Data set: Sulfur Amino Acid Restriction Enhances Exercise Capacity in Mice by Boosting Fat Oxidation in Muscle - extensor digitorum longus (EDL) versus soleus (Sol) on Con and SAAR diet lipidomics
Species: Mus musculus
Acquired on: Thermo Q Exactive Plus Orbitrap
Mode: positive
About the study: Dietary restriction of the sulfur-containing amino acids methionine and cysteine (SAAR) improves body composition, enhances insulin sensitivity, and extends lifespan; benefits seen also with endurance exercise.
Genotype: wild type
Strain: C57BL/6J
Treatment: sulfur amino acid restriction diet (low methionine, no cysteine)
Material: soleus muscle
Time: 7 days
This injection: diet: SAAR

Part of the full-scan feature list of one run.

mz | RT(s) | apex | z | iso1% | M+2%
535.883 | 1162 | 1.0e5 | - | - | -
924.782 | 1163 | 3.2e5 | - | - | -
869.937 | 1163 | 2.9e5 | - | - | -
891.684 | 1163 | 2.4e5 | - | - | -
920.937 | 1163 | 2.1e5 | - | - | -
724.729 | 1163 | 1.7e5 | - | - | -
478.301 | 1163 | 1.1e5 | - | - | -
912.802 | 1165 | 5.5e5 | 1 | 62 | -
799.678 | 1165 | 4.5e5 | 1 | 64 | -
935.779 | 1165 | 3.5e5 | 1 | 82 | -
942.810 | 1165 | 3.4e5 | 1 | 64 | -
836.770 | 1165 | 3.3e5 | 1 | 50 | -
926.781 | 1165 | 3.2e5 | - | - | -
853.727 | 1165 | 2.9e5 | 1 | 86 | -
690.978 | 1165 | 2.7e5 | 1 | 45 | -
749.830 | 1165 | 1.5e5 | - | - | -
495.440 | 1165 | 1.4e5 | - | - | -
778.721 | 1165 | 1.2e5 | - | - | -
688.983 | 1165 | 1.1e5 | - | - | -
871.580 | 1166 | 2.1e5 | - | - | -
818.903 | 1166 | 1.5e5 | - | - | -
574.316 | 1166 | 1.4e5 | - | - | -
754.764 | 1166 | 1.2e5 | - | - | -
948.822 | 1167 | 6.5e5 | 1 | 49 | -
521.456 | 1167 | 5.7e5 | 1 | 34 | -
686.608 | 1167 | 4.3e5 | - | - | -
458.347 | 1167 | 1.5e5 | - | - | -
502.337 | 1167 | 1.3e5 | - | - | -
646.011 | 1167 | 1.1e5 | - | - | -
535.545 | 1167 | 1.1e5 | - | - | -
892.796 | 1169 | 5.4e5 | 1 | 51 | -
548.475 | 1169 | 3.4e5 | - | - | -
968.770 | 1169 | 3.3e5 | 1 | 74 | -
961.794 | 1169 | 3.3e5 | 1 | 75 | -
934.805 | 1169 | 2.9e5 | - | - | -
879.743 | 1169 | 2.8e5 | - | - | -
862.766 | 1169 | 2.3e5 | - | - | -
447.346 | 1169 | 2.0e5 | - | - | -
819.998 | 1169 | 1.7e5 | - | - | -
418.279 | 1169 | 1.7e5 | - | - | -
424.362 | 1169 | 1.5e5 | - | - | -
782.575 | 1169 | 1.1e5 | - | - | -
895.922 | 1169 | 1.1e5 | - | - | -
599.503 | 1170 | 5.4e5 | 1 | 48 | -
938.816 | 1170 | 3.8e5 | 1 | 77 | -
578.586 | 1170 | 3.5e5 | 1 | 38 | -
917.698 | 1170 | 3.3e5 | - | - | -
821.490 | 1170 | 3.2e5 | 1 | 52 | -
968.826 | 1170 | 3.0e5 | 1 | 52 | -
897.625 | 1170 | 2.5e5 | 1 | 71 | -
930.811 | 1170 | 2.3e5 | - | - | -
804.716 | 1170 | 2.2e5 | - | - | -
474.305 | 1170 | 1.5e5 | - | - | -
597.450 | 1172 | 2.0e5 | - | - | -
561.560 | 1172 | 2.0e5 | - | - | -
597.487 | 1172 | 1.7e5 | - | - | -
494.332 | 1172 | 1.4e5 | - | - | -
419.315 | 1172 | 1.3e5 | - | - | -
908.770 | 1173 | 3.6e5 | - | - | -
909.772 | 1173 | 3.4e5 | - | - | -
814.775 | 1173 | 2.3e5 | 1 | 61 | -
994.785 | 1173 | 2.2e5 | - | - | -
792.553 | 1173 | 1.6e5 | - | - | -
546.363 | 1173 | 1.6e5 | - | - | -
766.553 | 1173 | 1.5e5 | - | - | -
768.782 | 1173 | 1.2e5 | - | - | -
990.847 | 1174 | 1.9e5 | - | - | -
732.660 | 1174 | 1.9e5 | - | - | -
678.478 | 1174 | 1.6e5 | - | - | -
344.227 | 1174 | 1.5e5 | - | - | -
521.565 | 1174 | 1.4e5 | - | - | -
918.811 | 1176 | 6.4e5 | 1 | 74 | -
847.538 | 1176 | 6.4e5 | 1 | 60 | -
960.820 | 1176 | 3.3e5 | 1 | 89 | -
903.781 | 1176 | 2.0e5 | - | - | -
957.828 | 1176 | 1.9e5 | - | - | -
946.952 | 1176 | 1.8e5 | - | - | -
785.679 | 1176 | 1.7e5 | - | - | -
639.658 | 1176 | 1.7e5 | - | - | -
845.960 | 1177 | 4.5e5 | - | - | -
829.729 | 1177 | 3.7e5 | 1 | 82 | -
970.782 | 1177 | 3.3e5 | 1 | 72 | -
934.785 | 1177 | 3.2e5 | - | - | -
831.774 | 1177 | 2.6e5 | - | - | -
710.591 | 1177 | 1.5e5 | - | - | -
816.718 | 1178 | 1.7e5 | - | - | -
533.403 | 1178 | 1.6e5 | - | - | -
959.024 | 1178 | 1.6e5 | - | - | -
726.706 | 1178 | 1.5e5 | - | - | -
263.236 | 1178 | 1.5e5 | - | - | -
763.703 | 1178 | 1.5e5 | - | - | -
787.709 | 1178 | 1.3e5 | - | - | -
871.939 | 1180 | 6.2e5 | - | - | -
986.837 | 1180 | 3.8e5 | 1 | 72 | -
468.389 | 1180 | 2.1e5 | - | - | -
474.305 | 1180 | 1.4e5 | - | - | -
478.300 | 1180 | 1.4e5 | - | - | -
538.358 | 1180 | 1.4e5 | - | - | -
480.316 | 1180 | 1.4e5 | - | - | -
872.479 | 1180 | 1.1e5 | - | - | -
893.696 | 1181 | 3.7e5 | 1 | 48 | -
982.842 | 1181 | 2.2e5 | - | - | -
577.509 | 1181 | 2.0e5 | - | - | -
692.014 | 1181 | 1.8e5 | - | - | -
745.815 | 1181 | 1.7e5 | - | - | -
502.411 | 1181 | 1.4e5 | - | - | -
739.701 | 1181 | 1.2e5 | - | - | -
805.894 | 1181 | 1.1e5 | - | - | -
666.599 | 1183 | 3.4e5 | - | - | -
593.941 | 1183 | 1.9e5 | - | - | -
458.346 | 1183 | 1.9e5 | - | - | -
428.336 | 1184 | 1.3e5 | - | - | -
970.840 | 1185 | 5.1e5 | 1 | 94 | -
910.784 | 1185 | 5.0e5 | - | - | -
852.801 | 1185 | 4.0e5 | 1 | 65 | -
996.858 | 1185 | 2.2e5 | - | - | -
817.722 | 1185 | 1.8e5 | - | - | -
490.300 | 1185 | 1.6e5 | - | - | -
940.833 | 1187 | 6.9e5 | 1 | 73 | -
881.758 | 1187 | 5.7e5 | 1 | 88 | -
900.653 | 1187 | 3.4e5 | - | - | -
919.711 | 1187 | 3.0e5 | 1 | 81 | -
751.071 | 1187 | 2.5e5 | - | - | -
658.623 | 1187 | 1.2e5 | - | - | -
560.378 | 1187 | 7.9e4 | - | - | -
897.932 | 1188 | 4.8e5 | - | - | -
954.810 | 1188 | 3.1e5 | 1 | 65 | -
894.812 | 1188 | 2.7e5 | 1 | 84 | -
972.799 | 1188 | 2.1e5 | 1 | 83 | -
464.321 | 1188 | 1.7e5 | - | - | -
781.692 | 1188 | 1.5e5 | - | - | -
710.591 | 1188 | 1.3e5 | - | - | -
547.288 | 1188 | 1.3e5 | - | - | -
590.389 | 1188 | 1.3e5 | - | - | -
865.803 | 1190 | 4.3e5 | - | - | -
822.005 | 1190 | 3.4e5 | - | - | -
823.512 | 1190 | 2.7e5 | 1 | 66 | -
805.725 | 1190 | 2.7e5 | - | - | -
864.781 | 1190 | 2.3e5 | - | - | -
520.347 | 1190 | 2.3e5 | - | - | -
759.830 | 1190 | 1.8e5 | - | - | -
947.909 | 1190 | 1.6e5 | - | - | -
504.352 | 1190 | 1.5e5 | - | - | -
778.863 | 1190 | 1.4e5 | - | - | -
502.336 | 1190 | 1.4e5 | - | - | -
788.751 | 1191 | 5.0e5 | - | - | -
927.738 | 1191 | 1.3e5 | - | - | -
849.568 | 1192 | 4.8e5 | 1 | 58 | -
936.821 | 1192 | 2.8e5 | - | - | -
527.319 | 1192 | 1.4e5 | - | - | -
714.638 | 1194 | 6.3e5 | 1 | 52 | -
777.861 | 1194 | 4.9e5 | - | - | -
890.796 | 1194 | 4.9e5 | - | - | -
976.852 | 1194 | 2.3e5 | - | - | -
992.862 | 1194 | 2.3e5 | - | - | -
492.316 | 1194 | 1.7e5 | - | - | -
724.728 | 1194 | 1.6e5 | - | - | -
962.836 | 1195 | 5.2e5 | 1 | 69 | -
552.506 | 1195 | 4.1e5 | - | - | -
849.547 | 1195 | 4.0e5 | - | - | -
831.743 | 1195 | 3.7e5 | - | - | -
936.799 | 1195 | 2.6e5 | - | - | -
975.818 | 1195 | 2.5e5 | - | - | -
869.698 | 1195 | 2.2e5 | - | - | -
448.290 | 1195 | 1.6e5 | - | - | -
743.720 | 1195 | 1.2e5 | - | - | -
538.358 | 1197 | 2.3e5 | - | - | -
424.362 | 1197 | 2.2e5 | - | - | -
532.347 | 1197 | 1.6e5 | - | - | -
272.185 | 1197 | 1.3e5 | - | - | -
896.715 | 1198 | 2.9e5 | - | - | -
994.879 | 1198 | 1.6e5 | - | - | -
977.855 | 1198 | 1.6e5 | - | - | -
876.624 | 1199 | 5.2e5 | - | - | -
974.873 | 1199 | 3.7e5 | 1 | 70 | -
606.617 | 1199 | 2.5e5 | - | - | -
263.236 | 1199 | 2.1e5 | - | - | -
875.602 | 1201 | 4.4e5 | 1 | 65 | -
895.714 | 1201 | 2.4e5 | - | - | -
341.304 | 1201 | 7.9e4 | - | - | -
857.757 | 1202 | 6.9e5 | 1 | 61 | -
921.612 | 1202 | 5.2e5 | - | - | -
988.853 | 1202 | 4.2e5 | 1 | 76 | -
974.815 | 1202 | 3.2e5 | - | - | -
653.674 | 1204 | 1.7e5 | - | - | -
883.774 | 1205 | 6.5e5 | 1 | 45 | -
899.935 | 1205 | 6.4e5 | - | - | -
763.671 | 1205 | 2.8e5 | - | - | -
508.347 | 1205 | 1.6e5 | - | - | -
448.290 | 1205 | 1.5e5 | - | - | -
921.728 | 1206 | 3.1e5 | - | - | -
902.660 | 1206 | 3.0e5 | - | - | -
979.844 | 1206 | 2.1e5 | - | - | -
549.596 | 1206 | 1.7e5 | - | - | -
969.885 | 1206 | 1.7e5 | - | - | -
646.010 | 1206 | 1.6e5 | - | - | -
865.750 | 1206 | 1.5e5 | - | - | -
540.446 | 1206 | 1.5e5 | - | - | -
778.589 | 1208 | 4.7e5 | 1 | 66 | -
956.827 | 1208 | 4.6e5 | 1 | 54 | -
